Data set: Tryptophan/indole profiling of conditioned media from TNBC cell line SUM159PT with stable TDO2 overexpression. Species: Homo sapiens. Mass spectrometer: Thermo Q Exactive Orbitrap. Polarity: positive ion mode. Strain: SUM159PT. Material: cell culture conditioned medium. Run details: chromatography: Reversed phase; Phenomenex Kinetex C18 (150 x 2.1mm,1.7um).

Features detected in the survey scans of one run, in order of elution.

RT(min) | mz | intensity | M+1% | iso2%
3.23 | 311.126 | 5.0e3 | - | -
3.23 | 866.539 | 4.7e3 | 77 | -
3.23 | 352.152 | 4.0e3 | - | -
3.23 | 226.216 | 3.5e3 | - | -
3.23 | 233.110 | 2.9e3 | - | -
3.23 | 184.133 | 2.7e3 | - | -
3.24 | 101.071 | 3.6e5 | 4 | -
3.24 | 124.087 | 1.4e5 | - | -
3.24 | 74.096 | 1.3e5 | 5 | -
3.24 | 89.068 | 9.9e4 | - | -
3.24 | 90.977 | 9.8e4 | - | -
3.24 | 104.107 | 4.4e4 | - | -
3.24 | 69.045 | 4.3e4 | - | -
3.24 | 123.971 | 2.3e4 | - | -
3.24 | 113.071 | 2.2e4 | - | -
3.24 | 100.076 | 2.0e4 | - | -
3.24 | 136.022 | 1.9e4 | - | -
3.24 | 239.118 | 1.9e4 | - | -
3.24 | 103.955 | 1.0e4 | - | -
3.24 | 84.057 | 9.1e3 | - | -
3.24 | 79.990 | 8.8e3 | - | -
3.24 | 173.078 | 8.5e3 | - | -
3.24 | 304.300 | 8.3e3 | 25 | -
3.24 | 198.862 | 8.1e3 | - | -
3.24 | 122.924 | 7.7e3 | - | -
3.24 | 196.865 | 7.5e3 | - | -
3.24 | 179.933 | 7.3e3 | - | -
3.24 | 166.097 | 7.2e3 | - | -
3.24 | 231.928 | 6.9e3 | - | -
3.24 | 878.493 | 6.5e3 | - | -
3.24 | 332.331 | 5.9e3 | - | -
3.24 | 140.068 | 5.6e3 | - | -
3.24 | 163.001 | 5.0e3 | - | -
3.24 | 156.042 | 4.9e3 | - | -
3.24 | 240.232 | 4.3e3 | - | -
3.24 | 242.925 | 4.3e3 | - | -
3.24 | 86.096 | 4.2e3 | - | -
3.24 | 262.180 | 4.0e3 | - | -
3.24 | 181.930 | 4.0e3 | - | -
3.24 | 855.497 | 4.0e3 | - | -
